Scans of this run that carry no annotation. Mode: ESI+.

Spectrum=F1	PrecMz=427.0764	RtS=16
mass/charge,Height
279.0403,100.0
261.0285,72.5
245.0494,36.9
183.0496,35.2
201.0061,30.5
237.0326,27.7
189.0081,27.4
173.0271,26.5
185.0290,23.8
177.0075,20.0
263.0609,19.9
158.9965,18.3
207.0257,17.4
275.0579,16.1
203.0306,15.8
124.9924,15.7
246.0493,15.3
305.0693,15.1
204.0435,15.0
219.0192,14.8
264.0638,13.4
161.0314,12.7
349.0753,12.4
255.0661,11.8
97.0300,11.7
98.9750,11.2
174.0480,11.2
231.0210,11.2

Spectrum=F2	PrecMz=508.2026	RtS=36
mass/charge,Height
120.0813,100.0
166.0869,93.8
121.0838,10.3
167.0896,10.3
149.0606,9.5
131.0486,7.4
127.0389,4.3
163.0616,4.3
103.0540,3.7

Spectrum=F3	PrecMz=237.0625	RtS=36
mass/charge,Height
115.0581,100.0
212.1037,87.7
177.0071,80.8
157.0672,78.5
97.0289,63.9
196.1111,63.9
129.0798,63.1
81.0353,57.7
128.0623,56.2
181.0880,56.2
116.9869,55.4
188.9531,54.6
111.0467,53.9
116.0282,53.9
118.9260,53.9
231.0282,53.1
128.9895,52.3
140.0632,52.3
149.0072,52.3
109.0252,50.8
150.1036,50.8
98.9785,50.0
143.0027,50.0
152.9813,49.2
203.8715,49.2
167.9754,48.5
147.0338,47.7
219.0166,46.9

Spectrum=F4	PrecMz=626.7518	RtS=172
mass/charge,Height
310.1765,100.0
624.0280,70.0
147.1118,46.7
268.0919,31.2
286.1055,29.8
139.0560,28.2
328.1168,25.2
302.1755,24.3
598.2378,23.1
623.0250,23.1
333.9489,22.9
302.0869,22.4
173.1364,22.2
577.7659,22.2
292.1745,21.9
540.2595,21.7
431.2061,21.3
466.1470,21.3
247.1109,19.4
338.0810,19.4
349.1103,18.9
522.7366,18.9
569.2552,18.9
622.0312,17.3
214.0983,16.9
320.1633,16.6
104.0591,16.4
255.0357,15.9

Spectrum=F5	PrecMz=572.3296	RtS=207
mass/charge,Height
183.1499,100.0
211.1460,42.3
110.0717,36.6
252.1098,34.4
365.2055,34.4
308.1804,30.0
448.2300,23.8
282.1832,23.2
205.1177,17.7
519.2664,17.2
334.1864,16.5
405.2220,14.9
379.1701,12.9
224.1129,12.5
169.0982,11.7
478.3015,10.6
141.1027,10.4
184.1510,10.2
449.2339,10.1
197.1237,9.4
235.0834,9.4
298.1761,9.1
365.7079,9.1
111.0713,8.9
280.1678,8.9
308.6860,8.8
294.1852,8.6
415.2541,8.5

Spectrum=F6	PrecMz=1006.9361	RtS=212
mass/charge,Height
213.0876,100.0
231.0990,95.2
540.2628,80.4
326.1726,76.5
310.1774,72.4
473.2228,57.7
308.1602,55.9
413.2025,47.9
439.2173,44.4
215.1395,43.9
421.2092,40.1
312.1531,38.2
344.1821,37.4
637.3140,35.8
86.0980,33.5
187.1470,33.5
542.2496,33.5
147.1142,32.3
243.1375,30.8
203.1027,30.7
541.2639,30.2
311.1753,28.9
653.3544,27.3
1006.9277,26.0
330.1660,25.9
673.3474,25.1
655.3345,24.6
327.1776,24.3

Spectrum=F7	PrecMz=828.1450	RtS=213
mass/charge,Height
136.0755,100.0
213.0887,47.9
773.3899,35.5
610.3306,30.9
482.2723,30.5
611.3305,25.6
745.3879,24.0
185.0911,23.7
147.1121,23.5
159.0928,22.7
326.1509,20.4
774.4039,20.2
369.1906,19.5
387.2010,17.9
129.1009,17.7
217.0819,17.7
582.3367,17.7
499.2873,16.8
464.7403,16.2
404.1408,15.8
243.1069,15.3
356.1825,15.3
253.1664,15.1
727.3727,14.9
499.3186,14.7
736.8773,14.7
148.0828,14.5
292.1744,14.5

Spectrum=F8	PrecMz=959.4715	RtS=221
mass/charge,Height
286.1758,100.0
183.1502,20.9
211.1446,20.5
287.1797,15.6
189.1228,11.5
184.1517,7.0
86.0972,5.5
401.2407,4.9
143.1207,4.5
385.2428,4.2
171.0751,4.0
858.8959,4.0
212.1489,3.7
858.3940,3.6
498.3056,3.5
680.3052,3.4
614.3185,3.4

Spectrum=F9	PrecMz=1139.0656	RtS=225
mass/charge,Height
286.1771,100.0
211.1467,32.1
183.1519,29.8
204.0895,15.5
287.1838,15.4
170.1449,11.4
138.0555,10.8
315.1417,10.4
486.7643,10.2
514.0827,10.2
247.0785,9.9
1086.1748,9.6
543.2212,9.5
219.0036,9.4
387.2572,9.2
1009.7144,9.2
1010.9022,9.2
187.1404,9.1
212.1422,9.1
719.8602,8.9
408.1667,8.8
1004.4532,8.8
1014.7296,8.8
159.0931,8.6
332.2057,8.5
857.0214,8.5
1014.9639,8.5
1068.1101,8.5

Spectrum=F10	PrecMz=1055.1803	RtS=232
mass/charge,Height
229.1549,100.0
204.0869,21.2
138.0533,18.5
168.0643,18.5
186.0750,18.2
366.1436,16.7
687.5798,16.7
328.2202,16.4
825.8625,15.1
368.1498,14.4
188.1465,13.9
310.2185,13.9
346.1438,13.1
127.0934,13.0
244.0930,12.4
797.7319,12.4
110.0728,12.2
258.1133,12.2
614.7520,12.2
790.3381,11.9
904.3998,11.9
167.1162,11.7
257.1275,11.7
169.0723,11.5
230.1576,11.5
412.2493,11.5
798.3047,11.5
869.3854,11.5

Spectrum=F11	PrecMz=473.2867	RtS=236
mass/charge,Height
102.0913,100.0
123.1168,26.2
473.2830,21.1
103.0961,20.5
426.2838,18.8
84.0841,12.7
90.0654,12.1
128.1092,12.0
87.1001,11.7
184.1693,11.7
72.9534,11.1
108.0880,11.1
149.0218,10.9
198.0135,10.9
159.0468,10.8
255.9652,10.6
271.9202,10.2
271.0032,10.0
333.9596,10.0
392.1624,10.0
81.0676,9.4
194.9957,9.4
273.9201,9.4
126.0557,9.3
193.1127,9.3
110.9755,9.0
417.9270,8.6
439.0173,8.6

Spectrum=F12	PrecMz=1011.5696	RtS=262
mass/charge,Height
268.1650,100.0
169.0982,79.7
211.1465,68.8
226.1196,65.0
566.3253,57.6
480.3123,52.1
883.4984,50.0
453.2467,47.2
776.4764,46.9
205.0992,42.9
197.1283,39.6
340.1615,38.8
538.3372,36.8
367.2329,34.0
770.4156,30.0
572.3297,29.7
129.1014,28.2
248.1578,27.7
406.2094,26.7
641.3051,26.1
830.4863,24.6
422.2370,24.1
523.3278,24.1
425.2519,23.6
318.1824,23.1
771.4279,23.1
578.3298,22.3
168.0639,22.1

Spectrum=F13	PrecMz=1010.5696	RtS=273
mass/charge,Height
169.1334,100.0
325.1857,83.5
298.1769,80.0
226.1191,77.5
566.3258,75.0
183.1506,62.7
211.1436,62.1
268.1688,54.8
282.1828,51.7
197.1302,47.5
205.1200,46.2
136.0762,46.0
396.2265,45.0
280.1644,44.0
367.2319,35.8
509.3066,33.7
729.4081,33.3
691.3471,32.7
679.4139,32.1
426.2388,31.9
464.2299,30.8
252.1091,29.8
453.2346,29.4
217.1313,29.2
261.1242,29.2
792.4985,28.5
615.3512,28.3
340.1637,27.9

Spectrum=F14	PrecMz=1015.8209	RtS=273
mass/charge,Height
226.1180,100.0
183.1493,88.6
169.0980,74.6
217.1341,58.2
318.1481,53.7
169.1333,50.5
367.2328,49.5
340.1632,47.1
409.2879,47.1
268.1659,46.6
578.2903,45.2
212.1441,43.1
211.1429,42.6
396.2245,39.9
420.2306,39.2
777.4635,38.4
629.3251,38.1
136.0770,36.8
549.3396,36.0
313.1866,35.4
143.1180,34.9
405.2238,34.9
245.1305,32.3
233.1302,32.0
636.2980,32.0
485.2314,31.0
924.9820,31.0
325.1863,30.7

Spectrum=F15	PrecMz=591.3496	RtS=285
mass/charge,Height
278.1908,100.0
279.1930,27.8
233.1328,20.4
234.1378,6.5
280.1964,4.0
191.0853,3.9
246.9774,3.7
105.0710,3.1
205.1001,3.0

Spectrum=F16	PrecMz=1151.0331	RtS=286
mass/charge,Height
226.1191,100.0
183.1489,61.6
211.1440,53.6
340.1627,48.1
410.2401,43.3
244.1648,41.3
473.2391,38.9
282.1801,35.5
268.1667,31.3
584.3060,30.0
344.1985,28.3
245.1306,27.3
227.1174,23.7
578.2909,23.4
942.4896,23.2
367.2361,21.7
233.1287,21.6
437.2194,21.6
465.2118,20.8
169.0976,20.4
136.0767,20.0
217.1350,19.8
683.3741,19.8
777.4619,19.2
204.0860,19.0
101.0713,18.0
677.3917,17.7
297.1583,17.3

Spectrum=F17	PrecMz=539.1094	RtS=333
mass/charge,Height
539.1098,100.0
270.0160,17.4
401.9182,14.6
104.1139,12.4
394.1018,12.2
186.0788,11.7
183.1242,11.5
422.0775,11.5
280.1503,11.1
115.0391,10.7
201.0321,10.7
437.9521,10.7
482.0984,10.7
181.0507,10.6
231.0889,10.4
254.0988,10.4
302.9167,10.4
355.9013,10.2
454.0169,10.0
464.7018,10.0
479.9209,10.0
173.0240,9.8
155.0067,9.6
498.9177,9.6
242.2810,9.4
250.9338,9.4
298.0239,9.4
454.1228,9.4

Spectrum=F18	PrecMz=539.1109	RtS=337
mass/charge,Height
539.1108,100.0
480.0954,29.5
452.0965,10.5
482.0939,9.7
511.1068,9.3
483.0939,8.9
377.0801,8.7
441.1084,8.6
373.0994,7.8
453.1009,7.4
387.9344,6.8
394.1214,6.6
163.0045,6.4
465.0943,6.4
481.1047,6.4
298.0066,6.3
259.1427,6.2
254.2350,6.1
423.0869,6.1
438.0816,6.1
374.0714,6.0
421.1315,6.0
452.5524,6.0
434.4604,5.9
349.1199,5.9
342.1685,5.8
329.0582,5.6
377.4469,5.6

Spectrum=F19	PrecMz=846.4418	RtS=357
mass/charge,Height
119.0860,100.0
415.2110,77.2
437.1936,48.0
135.0810,41.8
281.1380,29.0
416.2135,23.5
147.0655,11.3
120.0889,10.8
129.0548,5.5
136.0836,4.6
282.1425,3.6
295.1163,3.3
417.2171,3.1
133.0655,3.0

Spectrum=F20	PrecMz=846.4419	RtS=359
mass/charge,Height
437.1930,100.0
119.0854,72.1
415.2153,69.8
281.1375,26.5
135.0817,22.1
147.0667,16.8
416.2111,14.7
88.0022,13.4
282.1400,13.4
136.0883,13.1
477.6893,12.7
603.0046,12.7
415.1603,12.2
433.2596,12.0
596.9233,12.0
795.8858,12.0
300.2585,11.8
604.2500,11.8
270.9607,11.7
190.9587,11.1
549.1538,11.1
553.5787,11.1
732.4160,11.0
438.1927,10.8
116.0797,10.4
183.1295,10.4
310.0435,10.4
454.2116,10.4

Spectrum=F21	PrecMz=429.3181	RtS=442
mass/charge,Height
429.3173,100.0
311.2969,12.9
240.0851,11.8
107.0983,10.3
378.3551,9.9
129.0528,9.7
137.1311,9.3
193.0107,9.3
160.8873,9.0
365.1065,8.9
109.1010,8.8
165.0565,8.8
339.2144,8.8
125.1046,8.6
357.2526,8.2
255.2249,8.1
202.1836,7.8
362.0780,7.6
181.1231,7.4
111.1139,7.2
347.0765,7.2
136.0786,6.9
158.9592,6.9
329.2000,6.9
403.2542,6.9
130.0846,6.8
343.1289,6.8
357.2263,6.8

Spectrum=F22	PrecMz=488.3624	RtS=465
mass/charge,Height
488.3644,100.0
286.9282,20.8
144.0793,18.8
361.2084,18.5
485.3790,18.0
277.0844,17.7
150.0623,17.5
262.8873,17.5
394.2280,15.9
109.0615,15.2
286.0937,15.2
373.9177,14.7
379.1674,14.7
451.2636,13.9
276.8230,13.6
214.8988,13.1
225.8249,12.9
146.1650,12.6
239.0491,12.6
280.9993,12.3
254.1178,12.1
290.8406,12.1
401.0258,12.1
486.7513,12.1
224.0749,11.8
334.9158,11.8
154.9745,11.3
265.1774,11.3

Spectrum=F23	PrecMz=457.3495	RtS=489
mass/charge,Height
457.3502,100.0
293.2423,3.5
261.1285,3.4
137.1544,3.2
219.2039,3.2
427.4659,3.1
331.2083,3.1
95.0876,2.9
323.1544,2.9
284.7773,2.7
241.1406,2.6
292.2730,2.6
253.1238,2.5
331.0492,2.5
320.9854,2.4
172.0943,2.3
372.9191,2.2
172.1256,2.2
212.9103,2.2
338.9295,2.2
326.2348,2.1
347.1505,2.1
348.0029,2.1
184.9768,2.0
200.1930,2.0
307.8912,2.0
381.8974,2.0
399.2644,2.0

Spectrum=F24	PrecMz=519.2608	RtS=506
mass/charge,Height
519.2610,100.0
516.3947,17.1
172.0960,16.2
390.9515,13.0
249.1580,11.9
101.0697,11.0
133.0878,10.8
325.2055,10.7
387.1991,10.5
263.0456,10.1
240.1017,9.8
252.1604,9.8
340.8758,9.8
207.9079,9.4
516.3508,9.4
93.9629,9.2
192.1970,9.2
362.8200,9.2
405.3330,9.2
356.8623,9.1
233.1697,8.9
158.0885,8.7
211.1507,8.7
388.2207,8.7
185.1203,8.5
251.0536,8.5
263.8328,8.5
93.0709,8.3

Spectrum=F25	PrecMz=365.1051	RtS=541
mass/charge,Height
365.1071,100.0
157.1299,16.6
347.1068,15.6
149.0315,15.3
307.0860,14.3
307.2985,14.3
107.9682,14.1
133.1022,13.9
220.1407,13.7
45.9767,13.4
322.2580,13.4
362.2973,13.4
86.1178,13.0
182.0712,12.8
184.8847,12.4
279.2592,12.2
203.0522,12.0
235.1344,11.8
158.9641,11.6
176.0624,11.6
137.0961,11.3
175.1483,11.3
328.2340,11.1
121.0404,10.9
204.0306,10.7
258.8804,10.5
145.0999,10.3
363.2629,10.1

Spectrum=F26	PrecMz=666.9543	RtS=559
mass/charge,Height
87.0450,100.0
233.1759,41.5
145.0856,32.6
255.1664,29.6
617.4062,29.2
117.0941,28.5
418.2607,27.4
261.1731,27.0
352.2009,26.7
529.3466,26.3
101.0624,25.6
258.9879,25.6
647.9286,25.6
243.1715,25.2
263.8732,25.2
392.8331,24.1
647.7060,23.7
169.1149,23.0
230.1275,23.0
272.1584,23.0
330.0541,23.0
88.9827,22.6
313.2110,21.9
441.2644,21.9
219.1701,21.5
359.2054,21.5
435.2761,21.5
399.2381,21.1

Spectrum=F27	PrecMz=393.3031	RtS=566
mass/charge,Height
149.0269,100.0
150.0303,19.8
393.3019,11.4
184.8913,8.5
172.1017,8.4
95.0870,7.3
189.0532,6.4
270.1733,5.6
249.0483,5.4
112.8678,5.2
167.0347,5.2
196.1189,5.2
88.0930,4.9
186.1221,4.9
228.1402,4.8
228.9486,4.8
158.9716,4.8
217.1955,4.5
349.2029,4.5
131.0905,4.4
194.9653,4.4
144.1052,4.3
151.0317,4.1
158.0854,4.1
191.0274,4.1
391.2206,4.1
107.0875,3.9
391.2723,3.9

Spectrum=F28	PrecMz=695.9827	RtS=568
mass/charge,Height
203.1334,100.0
87.0470,73.8
261.1730,59.6
226.9572,52.4
175.1381,47.0
694.4410,45.4
365.1107,40.4
165.1053,37.7
291.2172,37.7
690.4194,37.2
120.9921,36.1
216.2099,36.1
515.3425,36.1
233.1721,35.5
249.1211,35.5
115.0943,35.0
157.1241,35.0
284.9263,35.0
676.9680,35.0
676.4457,34.4
215.1704,33.9
299.1520,33.3
526.3829,33.3
559.0408,33.3
675.9597,33.3
688.5612,32.8
268.8328,32.3
350.2930,32.3

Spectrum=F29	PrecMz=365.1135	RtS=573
mass/charge,Height
365.1115,100.0
184.8945,23.0
305.0881,16.1
155.9792,15.0
87.0779,13.5
97.0850,13.0
237.8848,12.8
106.0745,12.4
149.1392,12.1
261.1587,11.9
347.1108,11.7
182.8968,11.5
235.9724,11.3
320.2164,11.3
82.9469,10.6
269.1471,10.6
291.2097,10.6
203.0548,9.7
116.1101,9.5
135.1209,9.5
95.0838,9.0
304.1700,9.0
179.1818,8.8
227.9678,8.6
316.6868,8.4
117.0695,8.0
121.1021,8.0
185.8897,7.9

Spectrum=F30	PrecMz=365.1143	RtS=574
mass/charge,Height
365.1143,100.0
184.8926,18.4
198.1050,9.7
127.1188,8.7
79.0561,8.1
182.1505,8.1
203.0645,8.0
275.9934,7.3
185.0518,7.2
291.3086,7.2
123.1166,7.0
199.8744,6.9
196.1207,6.8
263.1514,6.8
182.9186,6.7
97.0656,6.3
191.0209,6.2
221.0818,6.2
121.1132,6.0
203.9332,6.0
188.1388,5.9
274.1570,5.9
347.0999,5.9
319.2324,5.7
360.2126,5.7
145.1009,5.6
155.0845,5.6
237.1132,5.6

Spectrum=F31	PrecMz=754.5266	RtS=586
mass/charge,Height
87.0458,100.0
233.1795,67.0
203.1347,58.4
117.0918,54.8
319.2205,53.8
175.1377,49.8
226.9898,48.2
254.1050,48.2
417.2519,46.2
708.4646,46.2
261.1745,40.1
89.0513,38.6
715.0184,38.1
221.1400,36.5
353.1346,36.5
120.9946,35.5
733.5069,35.5
157.1238,35.0
515.3353,34.5
737.5121,34.5
167.0860,33.0
368.0859,33.0
562.4738,32.5
341.2087,31.5
367.2703,31.5
148.9857,31.0
248.2189,31.0
365.1057,31.0

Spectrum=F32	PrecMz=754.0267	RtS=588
mass/charge,Height
87.0464,100.0
203.1317,66.4
261.1721,65.5
733.5064,51.6
175.1346,48.4
117.0917,48.0
457.2787,46.6
158.9684,44.4
341.2018,44.4
647.4033,41.7
475.3139,41.3
291.2267,39.5
365.1104,38.6
131.0936,37.7
734.0104,37.7
99.0838,36.8
101.1037,33.2
319.2143,32.3
649.4632,32.3
476.3228,31.4
697.4965,30.5
197.1207,30.1
751.4881,30.1
163.0024,28.7
163.0942,28.7
200.1296,28.7
255.1634,28.7
387.2511,28.7

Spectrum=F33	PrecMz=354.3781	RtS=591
mass/charge,Height
354.3792,100.0
284.3013,39.7
184.8938,16.0
285.3039,14.4
93.0783,10.9
285.1987,9.4
184.9938,9.1
214.2623,9.1
102.0953,8.2
191.1834,8.2
177.1197,8.1
146.0212,7.5
267.1606,7.5
352.3672,7.1
163.1523,7.0
195.1050,7.0
223.2526,7.0
188.9213,6.9
351.9363,6.7
183.0872,6.6
279.1482,6.6
313.2145,6.6
148.9834,6.3
149.1352,6.3
269.1659,6.3
269.2148,6.3
147.1210,6.2
189.1645,6.2

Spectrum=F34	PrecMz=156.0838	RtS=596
mass/charge,Height
156.0835,100.0
128.0631,22.5
77.0429,13.9
117.0645,13.9
80.0555,12.6
116.0451,10.1
154.0680,6.3

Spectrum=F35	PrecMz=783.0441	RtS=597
mass/charge,Height
203.1333,100.0
417.2563,63.8
87.0461,63.0
261.1751,62.1
145.0860,60.8
763.4876,44.7
184.0803,40.4
780.5259,39.2
117.0908,38.7
341.1937,38.7
760.5451,34.9
649.4199,32.3
763.0236,31.5
204.1245,31.1
99.0830,30.2
205.1339,30.2
214.1420,29.4
229.1448,28.9
766.5045,28.9
221.1389,28.1
309.8450,28.1
175.1334,27.7
232.1328,27.7
116.0814,27.2
146.9878,27.2
258.1646,26.8
486.3900,26.8
740.0912,26.8

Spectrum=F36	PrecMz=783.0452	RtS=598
mass/charge,Height
203.1289,100.0
87.0450,76.0
261.1707,52.8
233.1811,43.8
145.0890,31.5
365.1111,31.5
200.1255,31.2
762.5208,30.9
158.9663,29.1
115.0757,26.7
89.0649,25.5
255.1595,25.2
545.3805,24.9
64.9199,24.3
341.2059,24.3
533.3303,24.3
766.5094,24.3
475.2917,24.0
650.4266,23.4
765.4973,22.2
359.2052,21.9
747.4958,21.0
161.1164,20.4
87.0660,19.8
157.1292,19.8
210.1261,19.5
216.9278,19.5
505.3831,19.5

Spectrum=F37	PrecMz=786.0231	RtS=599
mass/charge,Height
786.0239,100.0
87.0454,26.0
475.2823,13.3
211.8846,10.2
762.5217,10.1
707.4751,10.0
533.3370,9.8
310.8427,9.6
88.0521,9.3
203.1328,8.8
734.0029,8.7
763.0354,8.1
261.1757,8.0
184.0748,7.9
99.0784,7.5
200.1182,7.1
215.1465,7.1
334.2403,7.1
139.0765,6.9
741.9193,6.9
526.6776,6.7
133.0894,6.6
319.2043,6.6
457.2744,6.6
661.4598,6.6
132.9908,6.5
115.0801,6.4
352.9495,6.4

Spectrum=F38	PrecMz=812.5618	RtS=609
mass/charge,Height
87.0442,100.0
203.1275,71.8
200.1211,71.4
117.0937,51.7
226.9525,38.8
341.2036,32.2
172.1070,30.8
258.1662,29.7
186.1153,29.3
359.2151,28.9
115.0814,28.6
650.4352,28.6
198.0737,28.2
628.0610,27.8
261.1756,27.1
417.2563,26.0
259.1669,25.6
287.1928,25.3
573.3479,25.3
661.4473,25.3
173.1140,24.9
192.0356,24.9
217.0855,24.2
760.9478,24.2
139.0686,23.8
327.2143,23.8
279.7098,23.1
347.1677,23.1

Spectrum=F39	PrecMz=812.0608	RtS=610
mass/charge,Height
475.2861,100.0
87.0440,97.6
261.1690,92.6
203.1307,85.7
200.1215,84.7
157.1258,81.3
229.1461,67.5
233.1733,57.6
215.1625,52.2
765.4938,47.8
216.9223,43.8
175.1344,40.4
133.0873,37.9
417.2475,37.9
617.3609,37.9
255.1541,36.5
365.1067,35.5
809.5327,35.5
251.1840,33.5
408.9489,33.0
581.4677,33.0
157.1607,32.5
161.0269,32.5
178.1215,32.5
232.1369,32.5
533.3338,32.5
587.1857,32.5
283.9008,32.0

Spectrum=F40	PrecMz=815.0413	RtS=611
mass/charge,Height
815.0366,100.0
87.0444,36.5
417.2458,34.4
200.1251,29.1
254.1035,23.1
475.2884,19.6
226.9519,19.2
224.8923,18.5
203.1300,17.3
399.2390,17.1
184.8968,16.9
279.1746,16.9
261.1931,16.6
767.4975,16.6
175.1336,16.2
418.2062,15.5
745.6472,15.5
287.7083,15.2
791.5337,15.2
184.0733,15.0
317.1985,14.3
341.1932,14.3
319.2162,14.1
255.1248,13.9
327.8367,13.9
348.9438,13.9
401.2433,13.9
792.0259,13.9

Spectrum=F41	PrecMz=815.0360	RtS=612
mass/charge,Height
815.0377,100.0
417.2521,41.0
158.9705,29.8
87.0473,24.0
229.1389,20.8
360.2323,20.2
315.2222,19.9
145.0910,19.4
742.4708,18.6
359.2332,18.0
608.6342,17.8
792.5315,17.8
112.1203,17.2
473.2575,17.2
375.2122,16.7
373.2202,16.4
217.0734,15.8
508.9377,15.8
352.7983,15.6
535.3994,15.6
175.1386,15.3
688.4487,15.3
337.8633,15.0
515.3201,15.0
139.0753,14.8
342.7992,14.8
522.2210,14.8
524.9911,14.8

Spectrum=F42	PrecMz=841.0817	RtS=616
mass/charge,Height
87.0449,100.0
203.1292,83.7
200.1231,57.8
229.1516,51.8
838.0480,45.4
707.4567,41.1
234.1817,39.7
145.0887,36.5
93.0863,34.0
226.9467,34.0
593.3793,34.0
824.5390,34.0
261.1700,30.5
399.2371,30.5
820.5499,29.8
838.0894,27.3
821.0443,27.0
316.2066,26.2
468.1282,25.9
765.4980,25.9
649.4142,25.5
233.1747,24.1
235.1531,24.1
400.2307,24.1
258.1617,22.7
117.0899,22.3
309.2430,22.3
101.0938,21.3

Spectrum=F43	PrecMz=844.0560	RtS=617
mass/charge,Height
844.0544,100.0
87.0430,16.2
203.1269,13.0
200.1213,10.7
821.0712,10.3
591.3992,9.2
204.1304,9.0
145.0836,8.1
841.5688,8.0
591.3682,7.6
341.1971,7.6
475.2758,7.0
820.5630,7.0
233.1808,6.6
707.4382,6.6
417.2449,6.2
88.0490,6.0
229.1532,5.8
250.2041,5.5
301.1622,5.5
287.7339,5.4
458.2905,5.3
821.5647,5.3
261.1754,5.2
359.1957,5.2
510.2059,5.1
88.9804,5.0
635.9133,5.0

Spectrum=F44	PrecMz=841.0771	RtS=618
mass/charge,Height
203.1311,100.0
87.0461,56.0
115.0756,50.4
200.1223,44.8
234.1860,44.8
117.0926,42.0
765.4973,40.4
261.1716,39.6
821.0419,38.8
533.3267,38.4
145.0877,36.4
649.4054,36.0
233.1758,35.2
457.2816,34.4
352.9823,31.6
417.2410,31.2
823.5211,30.8
823.5648,30.8
359.2068,30.4
784.2087,29.2
206.1373,28.8
841.0691,28.8
162.9665,27.6
608.0186,27.6
808.5427,27.2
198.1228,26.4
302.2148,26.4
107.9662,26.0

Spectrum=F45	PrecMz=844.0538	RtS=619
mass/charge,Height
844.0538,100.0
87.0431,32.7
203.1278,20.3
229.1452,18.3
417.2409,16.1
205.1339,15.5
204.1311,13.4
821.0449,12.7
823.5426,12.0
399.2291,11.2
319.2179,9.8
186.1277,9.7
359.2128,9.6
99.0791,9.5
291.2183,9.5
254.1369,9.3
89.0496,9.1
201.1364,8.9
475.2917,8.8
273.2069,8.6
817.8334,8.4
262.2014,8.2
612.0494,8.2
739.4752,8.2
766.5352,8.1
235.1680,7.9
399.2923,7.9
72.9450,7.8

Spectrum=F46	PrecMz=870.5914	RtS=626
mass/charge,Height
87.0441,100.0
258.1627,93.1
203.1284,90.4
200.1223,80.9
115.0766,66.0
360.2017,59.0
261.1688,58.0
229.1377,54.2
233.1684,51.6
868.5591,50.5
472.2924,46.3
319.2047,43.6
457.2763,41.0
483.3770,40.4
573.3510,38.3
359.2048,37.2
175.1360,35.6
426.2431,35.1
389.2366,34.0
137.1045,33.5
186.1219,32.4
371.2370,31.4
621.9151,31.4
97.0665,30.9
299.1415,30.9
118.0943,30.3
176.1324,30.3
285.2115,30.3

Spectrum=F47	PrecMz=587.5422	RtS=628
mass/charge,Height
587.5432,100.0
388.3109,7.9
239.0974,7.5
255.1052,7.2
192.1097,7.1
241.7376,6.5
558.9044,6.4
171.0279,5.9
466.2802,5.9
211.2035,5.8
584.8769,5.6
177.0090,5.5
126.8929,5.4
275.1991,5.4
385.9017,5.4
387.2775,5.4
229.1720,4.9
254.1029,4.9
291.2280,4.9
389.2162,4.9
585.4656,4.9
226.9565,4.8
324.8869,4.8
148.9818,4.7
261.1636,4.7
290.2891,4.7
335.2877,4.7
364.4047,4.7

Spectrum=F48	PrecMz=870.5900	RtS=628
mass/charge,Height
200.1199,100.0
87.0451,59.9
203.1275,49.9
261.1685,44.4
99.0782,43.5
823.5262,35.9
145.0856,34.6
233.1719,34.4
117.0936,31.9
291.2075,30.1
99.0960,27.7
175.1331,27.3
870.6005,26.8
262.1656,26.1
341.1865,23.7
63.9912,23.1
101.0747,22.8
157.1215,21.9
359.2058,21.9
291.8729,21.3
649.4030,20.4
176.1347,20.1
229.1420,19.5
288.2032,19.5
417.2426,18.8
765.4850,18.8
711.5158,18.5
868.6630,18.5

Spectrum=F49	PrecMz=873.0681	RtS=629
mass/charge,Height
873.0649,100.0
203.1268,42.0
87.0419,26.0
261.1736,21.6
229.1404,21.4
849.5799,18.4
850.0772,17.1
417.2425,15.6
200.1244,15.2
475.2850,14.9
233.1610,14.7
533.3274,14.3
546.3617,14.1
640.6014,13.6
525.3432,13.4
865.4426,13.4
145.0875,12.1
515.3766,12.1
631.3775,11.9
124.0472,11.2
870.0861,11.0
243.1704,10.8
738.1816,10.8
99.0801,10.6
417.3381,10.4
244.1727,10.2
849.5908,10.0
206.8985,9.8

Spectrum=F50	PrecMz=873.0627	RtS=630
mass/charge,Height
873.0653,100.0
87.0425,36.8
203.1268,20.6
359.1960,11.7
765.4934,11.7
417.2442,10.3
708.4466,9.9
319.2032,9.3
475.2872,9.3
229.1413,9.1
619.5164,8.7
117.0930,8.5
864.9846,8.1
463.6511,8.0
850.0547,8.0
101.0604,7.9
200.1118,7.9
708.5101,7.9
534.3099,7.7
591.3682,7.7
107.9689,7.5
774.9691,7.5
870.6003,7.3
261.1746,7.1
255.1551,6.9
487.4078,6.9
596.9744,6.9
278.9636,6.5

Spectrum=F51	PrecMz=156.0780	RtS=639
mass/charge,Height
156.0773,100.0
142.0647,12.5
154.1383,8.2
103.0535,7.9
128.0831,7.0
45.0517,6.8
117.0645,6.4
127.0481,6.1
145.0609,6.1
143.0687,5.3
146.0586,5.3
127.0638,4.7
128.0539,4.5
81.0498,4.4
129.0659,4.3
130.0841,4.2

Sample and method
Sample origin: Homo sapiens
Instrument: maXis
Material: breast milk
Method: RPLC positive mode, maXis impact HD
Data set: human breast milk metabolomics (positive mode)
